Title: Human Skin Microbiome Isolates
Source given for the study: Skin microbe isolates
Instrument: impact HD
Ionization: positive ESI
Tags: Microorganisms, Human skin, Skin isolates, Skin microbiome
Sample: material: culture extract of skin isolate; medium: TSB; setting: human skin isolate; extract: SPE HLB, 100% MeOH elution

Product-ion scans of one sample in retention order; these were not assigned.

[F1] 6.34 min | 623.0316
+++ over 40%	477.9853 540.0034 623.0311
++ 10 to 40%	331.9426 393.9632 413.9684 415.9649 455.9824 475.9888 558.0150
+ up to 10%	125.9624 269.9224 287.9337 289.9294 290.9131 291.9243 311.9352 329.9475 333.9404 351.9498 352.9337 353.9481 373.9539 395.9585 457.9776 478.9850 541.0061

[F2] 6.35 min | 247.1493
+++ over 40%	124.0571
++ 10 to 40%	120.0501 148.0599 154.0476
+ up to 10%	70.0256 103.0218 107.0272 125.0581 165.0895

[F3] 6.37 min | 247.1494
+++ over 40%	124.0568
++ 10 to 40%	120.0513 148.0609 154.0469
+ up to 10%	70.0249 91.0198 98.0267 103.0228 107.0271 125.0444 153.0390 165.0906 189.0903

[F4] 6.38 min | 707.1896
+++ over 40%	707.1883
++ 10 to 40%	537.4857 563.5031
+ up to 10%	311.2819 381.2877 538.4843 564.5036 565.5115 705.3497 705.5111

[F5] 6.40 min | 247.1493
+++ over 40%	124.0566
++ 10 to 40%	107.0287 120.0497 148.0597 154.0477 165.0888
+ up to 10%	98.0256 125.0418 125.0616

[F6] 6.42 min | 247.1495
+++ over 40%	124.0572
++ 10 to 40%	107.0291 120.0506 125.0613 148.0606 154.0483
+ up to 10%	83.0241 98.0271 245.1111

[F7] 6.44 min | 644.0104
+++ over 40%	283.2491
++ 10 to 40%	255.2141 284.2524 311.2828 312.2865 641.4101 641.5967
+ up to 10%	256.2160 640.5950 644.0102

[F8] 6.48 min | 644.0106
+++ over 40%	283.2480
++ 10 to 40%	255.2164 284.2507 311.2764 641.5898 642.4195
+ up to 10%	256.2204 312.2804 524.4647 640.5895 641.4161 644.0050

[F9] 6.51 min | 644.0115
+++ over 40%	283.2496
++ 10 to 40%	255.2169 284.2520 311.2845 641.4117
+ up to 10%	256.2209 312.2856 640.5853 641.5892 642.4158

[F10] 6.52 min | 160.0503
+++ over 40%	130.0353
++ 10 to 40%	132.0523 143.0447 160.0495
+ up to 10%	115.0222 117.0261 131.0408 133.0249

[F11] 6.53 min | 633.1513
+++ over 40%	633.1492
+ up to 10%	149.0198 151.0167 223.0468 224.0427 225.0409 227.0227 268.9763 281.0361 285.0042 286.9925 299.0478 300.0420 301.0487 355.0560 356.0623 357.0578 359.0202 371.0889 374.0876 432.0735 631.4950

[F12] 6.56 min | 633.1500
+++ over 40%	633.1506
+ up to 10%	73.0092 91.0239 149.0158 223.0451 224.0455 225.0387 227.0207 268.9832 281.0375 282.0424 284.9962 285.9965 286.9952 299.0526 300.0535 301.0469 302.0495 355.0616 356.0609 357.0590 358.0561 359.0167 360.0205 361.0112 371.0941 372.0892 373.0861

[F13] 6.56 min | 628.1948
+++ over 40%	223.0448 225.0251 284.9948 299.0480 355.0604 356.0608
++ 10 to 40%	73.0083 224.0433 266.9822 281.0364 283.2493 285.9921 300.0469 301.0481 357.0579 359.0196 360.0219 371.0922 625.0356
+ up to 10%	167.0311 226.0252 268.9769 297.0647 358.0540 361.0172 373.0796 429.0819 430.0844

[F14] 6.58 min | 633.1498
+++ over 40%	633.1506
++ 10 to 40%	357.0578
+ up to 10%	149.0172 207.0112 223.0447 225.0263 226.0264 226.0435 227.0255 233.1071 268.9791 269.9818 284.9927 285.9974 286.9923 299.0515 300.0494 301.0495 302.0477 355.0578 356.0604 358.0586 359.0134 360.0172 361.0172 373.0940 431.0760 447.1124

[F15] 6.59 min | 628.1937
+++ over 40%	223.0448 299.0487 355.0594
++ 10 to 40%	225.0260 281.0371 284.9952 285.9959 300.0500 356.0592 357.0590 359.0186 360.0180 371.0945
+ up to 10%	73.0079 149.0197 207.0108 224.0447 266.9825 286.9932 297.0683 303.0083 341.0090 372.0948 373.0766 429.0843 430.0831 625.0361 625.2863

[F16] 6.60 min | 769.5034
+++ over 40%	194.9815
++ 10 to 40%	575.5019 769.4988
+ up to 10%	123.0881 176.9717 195.9852 198.9542 237.2017 487.2443 533.2898 576.5046 577.5275 578.5135 597.4858 598.4958 766.4757 767.3455 767.4706

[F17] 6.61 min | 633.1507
+++ over 40%	633.1497
++ 10 to 40%	357.0600
+ up to 10%	73.0085 149.0166 223.0420 224.0486 225.0405 227.0258 285.9969 286.9923 299.0493 300.0496 301.0468 355.0573 356.0609 359.0211 361.0170 431.0825 631.3315 631.4754 631.5745

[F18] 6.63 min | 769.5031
+++ over 40%	194.9812
++ 10 to 40%	575.5034 576.5024
+ up to 10%	135.0896 195.9850 196.9864 198.9520 211.1221 437.2014 577.5101 579.5286 597.4800 598.4850 766.4589 767.4802 769.5022

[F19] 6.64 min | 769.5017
+++ over 40%	194.9810
++ 10 to 40%	575.5013 769.4950
+ up to 10%	95.0513 145.9682 176.9697 195.9854 196.9861 198.9521 216.9639 226.9316 237.2043 265.2358 437.1827 438.1965 487.2409 533.2947 576.5045 577.5147 597.4908 598.4904 603.5344 766.4846 767.3450 767.4826

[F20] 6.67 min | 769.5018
+++ over 40%	194.9810
++ 10 to 40%	575.5024 769.4980
+ up to 10%	81.0344 123.0865 163.9840 176.9697 195.9858 196.9843 198.9540 237.2029 265.2343 441.2291 487.2422 576.5023 579.5310 597.4825 598.4868 615.4996 749.1497 766.4799 767.1548 767.4778

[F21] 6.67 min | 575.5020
+++ over 40%	95.0516 575.5015
++ 10 to 40%	109.0701 197.1067 573.4052

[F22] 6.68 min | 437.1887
+++ over 40%	437.1851
++ 10 to 40%	303.1083
+ up to 10%	183.1246 251.1022

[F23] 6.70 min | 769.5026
+++ over 40%	194.9813
++ 10 to 40%	575.5016 767.1593 769.4983
+ up to 10%	123.0127 149.1080 176.9684 195.9842 196.9898 198.9510 237.2017 265.2390 441.2306 487.2460 515.2903 576.5060 577.5126 597.4826 598.4856 615.4966 749.1517 750.1453 751.1471 752.1411 753.1403 766.4797 767.3340 767.4780

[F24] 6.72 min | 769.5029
+++ over 40%	194.9811 767.1558
++ 10 to 40%	575.5048 769.5032
+ up to 10%	95.0521 123.0853 135.0875 176.9678 195.9847 198.9550 237.2038 265.2368 413.2576 576.5093 577.5081 597.4776 598.4856 615.5063 625.5139 749.1450 750.1518 751.1390 766.4811 767.4846

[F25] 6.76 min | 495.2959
+++ over 40%	495.2971
+ up to 10%	184.8679 270.2989 296.1481 493.2175

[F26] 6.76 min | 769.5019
+++ over 40%	194.9808
++ 10 to 40%	575.5019 767.1552 769.5068
+ up to 10%	123.0857 163.9822 176.9668 195.9850 196.9824 198.9553 237.2031 265.2362 413.1991 441.2320 487.2371 505.2394 576.5049 577.5097 597.4861 598.4840 603.5358 749.1448 750.1518 751.1485 752.1406 766.4753 767.4794

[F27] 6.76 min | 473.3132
+++ over 40%	305.1167 361.1841
++ 10 to 40%	249.0509 251.0329 306.1206 362.1823 417.2417
+ up to 10%	307.0956 363.1882 471.3181 473.3175

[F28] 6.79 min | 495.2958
+++ over 40%	495.2972
+ up to 10%	270.3017 271.3047 298.3344

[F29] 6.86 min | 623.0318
+++ over 40%	477.9852 540.0033 623.0314
++ 10 to 40%	331.9421 351.9506 393.9629 413.9699 415.9654 455.9820 475.9891 558.0134
+ up to 10%	269.9210 287.9328 289.9296 290.9154 291.9256 333.9391 349.9535 353.9456 373.9538 395.9586 457.9792 541.0054

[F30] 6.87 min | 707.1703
+++ over 40%	707.1704
++ 10 to 40%	357.0591
+ up to 10%	184.0502 223.0425 224.0475 225.0329 266.9821 284.9951 286.0002 286.9936 299.0484 300.0516 301.0436 343.0041 355.0594 356.0594 358.0611 359.0164 360.0152 361.0183 371.0957 373.0930 430.0839 537.4915 563.5056 564.5020 565.5164 705.4616

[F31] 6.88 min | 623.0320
+++ over 40%	477.9844 540.0040 623.0322
++ 10 to 40%	331.9435 393.9626 413.9691 415.9667 455.9834 475.9888 541.0062 558.0145
+ up to 10%	125.9618 269.9232 289.9306 290.9142 291.9258 329.9464 333.9374 349.9559 351.9498 353.9460 373.9560 391.9696 395.9610 457.9789 478.9810

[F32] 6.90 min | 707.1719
+++ over 40%	707.1705
++ 10 to 40%	357.0573
+ up to 10%	149.0180 167.0297 223.0452 224.0457 225.0372 283.0342 284.9960 285.9960 286.9939 299.0475 300.0507 301.0471 355.0594 356.0604 358.0583 359.0193 360.0202 361.0187 362.0175 373.0876 429.0804 430.0846 431.0828 537.4803 563.4995 565.5181

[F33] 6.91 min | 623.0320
+++ over 40%	540.0037 623.0314
++ 10 to 40%	331.9430 393.9637 413.9695 415.9663 455.9824 475.9891 477.9839 558.0152
+ up to 10%	125.9621 269.9218 287.9324 289.9292 291.9232 329.9466 333.9368 351.9489 352.9348 353.9462 373.9553 395.9583 457.9802 478.9796 541.0059

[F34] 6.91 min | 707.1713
+++ over 40%	707.1707
++ 10 to 40%	357.0582
+ up to 10%	73.0080 167.0328 184.0498 223.0455 224.0455 225.0272 282.0375 284.9947 286.9928 297.0668 299.0461 300.0483 301.0459 355.0593 356.0595 358.0561 359.0182 359.0609 360.0199 361.0179 373.0865 430.0831 537.4816 563.5012 564.5060 565.5133

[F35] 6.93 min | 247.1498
+++ over 40%	124.0570
++ 10 to 40%	148.0601 154.0464
+ up to 10%	83.0224 103.0224 107.0293 120.0495 125.0590 149.0632 165.0882 189.0914 203.2009

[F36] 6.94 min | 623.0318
+++ over 40%	540.0033 623.0312
++ 10 to 40%	331.9424 393.9631 413.9694 415.9654 455.9826 475.9888 477.9841 558.0150
+ up to 10%	125.9619 269.9218 287.9340 289.9292 290.9135 291.9275 311.9349 329.9472 351.9520 353.9450 373.9554 395.9590 457.9761 478.9810 541.0049

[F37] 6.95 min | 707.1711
+++ over 40%	707.1702
++ 10 to 40%	184.0526 355.0590 357.0576 563.5045 565.5131
+ up to 10%	73.0077 95.0508 223.0467 285.0042 285.9994 299.0507 300.0533 301.0443 311.2800 356.0575 361.0142 373.0928 431.0859 537.4857 538.5026 539.4859 549.4887 551.3196 564.5065 566.5147 663.4494 705.3378

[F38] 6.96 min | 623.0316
+++ over 40%	477.9851 540.0041 623.0320
++ 10 to 40%	331.9436 393.9626 413.9696 415.9660 455.9818 475.9887 541.0084 558.0152
+ up to 10%	125.9612 269.9235 287.9334 289.9286 290.9135 291.9264 311.9349 329.9481 333.9370 351.9503 353.9470 373.9565 395.9568 457.9788 478.9835

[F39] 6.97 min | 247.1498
+++ over 40%	124.0578
++ 10 to 40%	107.0281 148.0590
+ up to 10%	70.0264 120.0508 125.0595 154.0473 165.0887 189.0943

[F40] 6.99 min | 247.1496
+++ over 40%	124.0572
++ 10 to 40%	148.0604 165.0883
+ up to 10%	83.0232 98.0255 107.0287 120.0494 125.0593 153.0380 154.0472 172.0871 189.0916

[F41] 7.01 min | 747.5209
+++ over 40%	194.9815 575.5022 576.5072 603.5331 604.5356
++ 10 to 40%	95.0507 97.0673 135.0889 265.2361 339.2771 551.5001 745.5001
+ up to 10%	81.0329 83.0485 109.0685 121.0703 123.0863 137.1039 149.1053 237.2023 247.2243 308.2841 311.2452 550.4905 552.5002 573.4832 577.5136 605.5431

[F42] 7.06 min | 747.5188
+++ over 40%	194.9812 575.5025 576.5070 603.5339 604.5356
++ 10 to 40%	265.2375 339.2821 551.5016 577.5070 605.5442 745.4993
+ up to 10%	83.0478 95.0508 97.0681 107.0538 109.0683 111.0845 121.0723 135.0903 151.1205 153.1042 163.1244 195.9840 237.2046 247.2238 308.2831 311.2451 552.5079

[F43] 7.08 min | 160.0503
+++ over 40%	130.0358 160.0503
++ 10 to 40%	115.0235 117.0274 131.0401 132.0520 143.0443
+ up to 10%	116.0228 142.0367

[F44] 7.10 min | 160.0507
+++ over 40%	130.0364 160.0504
++ 10 to 40%	115.0233 117.0279 131.0421 132.0527 143.0469
+ up to 10%	120.0252 142.0372

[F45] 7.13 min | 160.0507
+++ over 40%	130.0364
++ 10 to 40%	115.0234 117.0261 132.0520 143.0454 160.0500
+ up to 10%	103.0191 118.0323 128.0197 131.0420 142.0371

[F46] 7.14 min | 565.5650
+++ over 40%	282.2656 310.2977
++ 10 to 40%	281.2806 283.2667 299.2907 309.3132 311.3001 327.3253
+ up to 10%	95.0519 284.2766 300.2950 312.3088 328.3279 565.5621

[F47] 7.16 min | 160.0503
+++ over 40%	130.0356
++ 10 to 40%	115.0226 117.0243 132.0520 142.0370 143.0438 158.0341 160.0495
+ up to 10%	105.0376 116.0211 131.0408 133.0571

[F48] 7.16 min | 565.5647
+++ over 40%	282.2651 310.2975
++ 10 to 40%	281.2815 283.2681 299.2925 309.3136 311.3008 327.3267
+ up to 10%	267.2514 284.2835 299.0494 300.2904 312.3112 328.3291 565.5674

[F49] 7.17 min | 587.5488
+++ over 40%	587.5482
+ up to 10%	184.8643 437.1888 475.9975 548.6092 558.0151 559.0245 585.4496 586.0435

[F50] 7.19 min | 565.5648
+++ over 40%	282.2648 310.2981
++ 10 to 40%	281.2797 283.2688 299.2914 309.3133 311.3004 327.3249
+ up to 10%	184.8719 284.2804 300.2951 312.3053 328.3296 563.3776 565.5636

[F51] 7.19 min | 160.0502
+++ over 40%	130.0359
++ 10 to 40%	115.0236 117.0261 131.0414 132.0515 143.0455 160.0500
+ up to 10%	103.0207 146.0330 158.0354 158.1266
